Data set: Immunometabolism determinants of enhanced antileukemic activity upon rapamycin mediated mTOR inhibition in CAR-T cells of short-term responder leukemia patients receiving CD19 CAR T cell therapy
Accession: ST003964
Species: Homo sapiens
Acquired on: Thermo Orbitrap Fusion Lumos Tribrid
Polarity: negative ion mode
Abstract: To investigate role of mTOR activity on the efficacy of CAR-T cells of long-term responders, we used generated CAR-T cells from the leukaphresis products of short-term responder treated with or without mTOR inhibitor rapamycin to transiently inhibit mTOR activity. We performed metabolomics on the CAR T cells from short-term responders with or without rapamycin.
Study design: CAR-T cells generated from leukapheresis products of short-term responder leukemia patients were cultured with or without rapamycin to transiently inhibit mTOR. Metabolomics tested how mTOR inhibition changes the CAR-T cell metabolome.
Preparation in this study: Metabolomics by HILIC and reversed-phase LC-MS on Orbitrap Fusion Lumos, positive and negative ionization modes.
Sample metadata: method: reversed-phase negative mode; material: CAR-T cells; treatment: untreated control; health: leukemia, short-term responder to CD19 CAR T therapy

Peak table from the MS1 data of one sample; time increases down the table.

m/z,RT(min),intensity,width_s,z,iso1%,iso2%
626.725,0.05,5.1e5,2,-,-,-
627.724,0.05,4.6e5,2,-,-,-
776.650,0.05,3.7e5,2,-,-,-
103.920,0.05,3.2e5,8,-,-,-
632.718,0.05,2.9e5,3,1,21,27
625.643,0.05,2.0e5,2,-,-,-
203.937,0.05,1.6e5,45,-,-,-
778.648,0.05,1.6e5,2,-,-,-
396.789,0.05,1.6e5,3,-,-,-
844.584,0.05,1.6e5,2,1,81,-
479.712,0.05,1.6e5,2,-,-,-
393.802,0.05,1.5e5,2,-,-,-
218.868,0.05,1.4e5,3,-,-,-
456.793,0.05,1.4e5,6,-,-,-
697.656,0.05,1.2e5,3,-,-,-
992.511,0.05,1.1e5,2,-,-,-
739.584,0.05,1.0e5,3,-,-,-
914.568,0.05,9.3e4,3,-,-,-
333.859,0.05,9.2e4,5,-,-,-
364.799,0.05,8.7e4,3,-,-,-
411.813,0.05,7.5e4,4,-,-,-
250.858,0.05,7.5e4,3,-,-,-
486.786,0.07,7.1e5,6,1,24,19
698.654,0.07,6.8e5,3,1,72,-
772.579,0.07,5.9e5,3,1,23,23
145.942,0.07,5.1e5,12,1,11,65
586.691,0.07,4.4e5,5,1,25,26
196.894,0.07,4.4e5,10,-,-,-
768.637,0.07,4.4e5,4,1,22,30
292.869,0.07,4.3e5,5,-,-,-
846.580,0.07,4.2e5,3,1,31,54
188.913,0.07,3.7e5,8,-,-,-
342.824,0.07,3.2e5,5,-,-,-
187.942,0.07,3.1e5,23,-,-,-
280.869,0.07,3.0e5,4,-,-,-
671.649,0.07,2.9e5,8,-,-,-
670.658,0.07,2.9e5,3,-,-,-
732.622,0.07,2.8e5,3,1,28,49
918.510,0.07,2.6e5,3,1,35,37
362.875,0.07,2.5e5,16,1,28,-
474.781,0.07,2.5e5,6,-,-,-
704.647,0.07,2.3e5,4,1,36,25
620.712,0.07,2.3e5,5,-,-,-
479.797,0.07,2.2e5,3,-,-,-
667.653,0.07,2.2e5,4,1,37,73
194.905,0.07,2.1e5,5,-,-,-
484.771,0.07,2.1e5,5,-,-,-
567.727,0.07,2.1e5,5,-,-,-
100.953,0.07,2.1e5,7,-,-,-
376.851,0.07,2.0e5,6,-,-,-
232.903,0.07,2.0e5,8,-,-,-
550.728,0.07,2.0e5,4,-,-,-
770.584,0.07,1.9e5,3,1,71,-
338.840,0.07,1.9e5,6,-,-,-
307.867,0.07,1.9e5,3,-,-,-
551.727,0.07,1.8e5,5,-,-,-
187.929,0.07,1.8e5,9,-,-,-
264.874,0.07,1.8e5,4,-,-,-
817.578,0.07,1.7e5,6,1,53,44
439.808,0.07,1.7e5,5,-,-,-
406.811,0.07,1.6e5,5,1,28,-
148.919,0.07,1.6e5,54,-,-,-
384.846,0.07,1.6e5,7,-,-,-
478.799,0.07,1.5e5,3,-,-,-
333.867,0.07,1.5e5,5,-,-,-
978.477,0.07,1.5e5,3,1,35,-
626.648,0.07,1.5e5,3,1,38,-
485.769,0.07,1.4e5,5,-,-,-
639.658,0.07,1.4e5,3,1,28,34
708.657,0.07,1.3e5,4,-,-,-
319.878,0.07,1.3e5,5,-,-,-
766.641,0.07,1.2e5,3,1,72,-
332.868,0.07,1.2e5,5,-,-,-
232.932,0.07,1.2e5,12,-,-,-
434.806,0.07,1.1e5,6,-,-,-
916.514,0.07,1.1e5,3,1,86,-
502.761,0.07,1.1e5,3,-,-,-
160.918,0.07,1.1e5,9,-,-,-
584.696,0.07,1.1e5,4,-,-,-
316.870,0.07,1.1e5,12,-,-,-
303.862,0.07,1.1e5,5,-,-,-
539.733,0.07,1.1e5,3,-,-,-
212.916,0.07,1.1e5,3,-,-,-
150.916,0.07,1.0e5,3,-,-,-
152.905,0.07,1.0e5,8,-,-,-
832.547,0.07,9.8e4,3,-,-,-
312.860,0.07,9.5e4,7,-,-,-
201.932,0.07,9.4e4,8,-,-,-
294.869,0.07,9.2e4,10,-,-,-
260.863,0.07,9.1e4,4,-,-,-
101.952,0.07,9.0e4,12,-,-,-
780.587,0.07,9.0e4,4,-,-,-
412.785,0.07,8.8e4,3,-,-,-
312.841,0.07,8.7e4,8,-,-,-
850.578,0.07,8.6e4,3,-,-,-
296.819,0.07,8.3e4,11,-,-,-
815.582,0.07,8.2e4,3,-,-,-
696.659,0.07,8.1e4,3,-,-,-
521.721,0.07,7.9e4,3,-,-,-
337.823,0.07,7.9e4,5,-,-,-
172.958,0.07,7.8e4,17,-,-,-
103.949,0.07,7.7e4,7,-,-,-
489.785,0.07,7.7e4,7,-,-,-
612.748,0.07,7.6e4,5,-,-,-
658.640,0.07,7.6e4,5,-,-,-
238.916,0.07,7.5e4,5,-,-,-
676.652,0.07,7.4e4,4,-,-,-
241.911,0.07,7.4e4,4,-,-,-
568.721,0.07,7.2e4,22,-,-,-
585.695,0.07,7.2e4,5,-,-,-
820.583,0.07,7.1e4,5,-,-,-
602.719,0.07,7.1e4,14,-,-,-
880.540,0.07,7.0e4,2,-,-,-
565.728,0.07,7.0e4,5,-,-,-
569.726,0.07,6.9e4,6,-,-,-
729.598,0.07,6.9e4,4,-,-,-
558.716,0.07,5.1e5,5,1,23,31
349.867,0.07,4.0e5,8,1,13,-
344.867,0.07,3.4e5,19,-,-,-
416.797,0.07,3.0e5,8,1,21,-
105.936,0.07,2.0e5,10,-,-,-
106.944,0.07,2.0e5,26,-,-,-
621.711,0.07,1.5e5,5,-,-,-
475.780,0.07,1.4e5,6,-,-,-
385.845,0.07,1.2e5,5,-,-,-
237.898,0.07,1.2e5,6,-,-,-
442.750,0.07,1.2e5,4,-,-,-
398.760,0.07,1.1e5,7,-,-,-
419.802,0.07,1.1e5,4,1,41,-
353.849,0.07,1.1e5,8,-,-,-
143.939,0.07,9.8e4,8,-,-,-
403.850,0.07,9.3e4,9,-,-,-
560.684,0.07,8.4e4,5,-,-,-
618.691,0.07,8.0e4,5,-,-,-
414.802,0.07,7.6e4,7,-,-,-
611.663,0.07,7.3e4,4,-,-,-
348.895,0.07,6.9e4,7,-,-,-
404.846,0.09,7.1e5,10,1,10,-
472.761,0.09,3.4e5,8,1,23,43
320.887,0.09,2.5e5,19,-,-,-
466.817,0.09,2.0e5,8,-,-,-
544.691,0.09,2.0e5,6,1,20,48
562.727,0.09,1.8e5,6,1,24,33
618.765,0.09,1.5e5,9,-,-,-
654.678,0.09,1.4e5,7,-,-,-
207.919,0.09,1.3e5,19,-,-,-
840.566,0.09,8.3e4,5,-,-,-
470.765,0.09,7.2e4,7,-,-,-
258.916,0.10,5.2e5,22,-,-,-
402.851,0.10,8.9e4,10,-,-,-
690.620,0.10,7.8e4,7,-,-,-
339.839,0.10,6.9e4,7,-,-,-
336.878,0.11,7.8e4,6,-,-,-
298.835,0.12,1.7e5,10,-,-,-
472.834,0.12,1.7e5,14,-,-,-
406.847,0.12,1.3e5,17,-,-,-
626.703,0.12,6.9e4,7,-,-,-
324.835,0.13,1.6e5,11,-,-,-
656.715,0.14,1.5e5,20,-,-,-
362.784,0.14,1.4e5,12,-,-,-
582.715,0.14,1.1e5,12,-,-,-
436.784,0.14,9.9e4,12,-,-,-
667.705,0.15,1.9e5,14,1,23,-
654.645,0.15,9.4e4,9,-,-,-
599.717,0.16,5.8e5,13,1,24,33
146.924,0.16,4.3e5,54,-,-,-
451.791,0.16,2.0e5,18,-,-,-
325.833,0.16,1.3e5,13,-,-,-
452.790,0.16,1.2e5,23,-,-,-
304.909,0.16,9.9e4,17,-,-,-
136.910,0.17,4.8e5,17,-,-,-
194.924,0.17,2.0e5,55,-,-,-
597.722,0.17,1.6e5,13,-,-,-
598.720,0.17,1.0e5,14,-,-,-
178.904,0.17,6.9e4,15,-,-,-
466.795,0.18,2.6e5,18,-,-,-
494.790,0.18,1.7e5,17,1,30,-
138.907,0.18,1.6e5,19,-,-,-
566.721,0.18,7.6e4,17,-,-,-
603.714,0.18,7.3e4,20,-,-,-
182.897,0.19,3.1e5,17,-,-,-
420.790,0.19,1.4e5,20,-,-,-
611.718,0.19,8.0e4,26,-,-,-
316.801,0.19,6.9e4,11,-,-,-
170.871,0.20,1.3e5,18,-,-,-
716.645,0.21,8.2e4,13,-,-,-
457.763,0.21,7.9e4,19,-,-,-
521.774,0.22,4.7e5,17,1,15,-
290.854,0.22,4.6e5,30,-,-,-
455.787,0.22,3.1e5,27,-,-,-
461.794,0.23,1.1e5,27,-,-,-
443.758,0.23,1.1e5,18,-,-,-
326.903,0.23,9.5e4,29,-,-,-
519.778,0.23,9.1e4,16,-,-,-
144.992,0.23,8.9e4,55,-,-,-
570.714,0.24,1.2e5,26,-,-,-
357.838,0.24,8.6e4,27,-,-,-
537.717,0.24,8.6e4,27,-,-,-
305.861,0.25,4.1e5,28,-,-,-
246.864,0.25,1.3e5,27,-,-,-
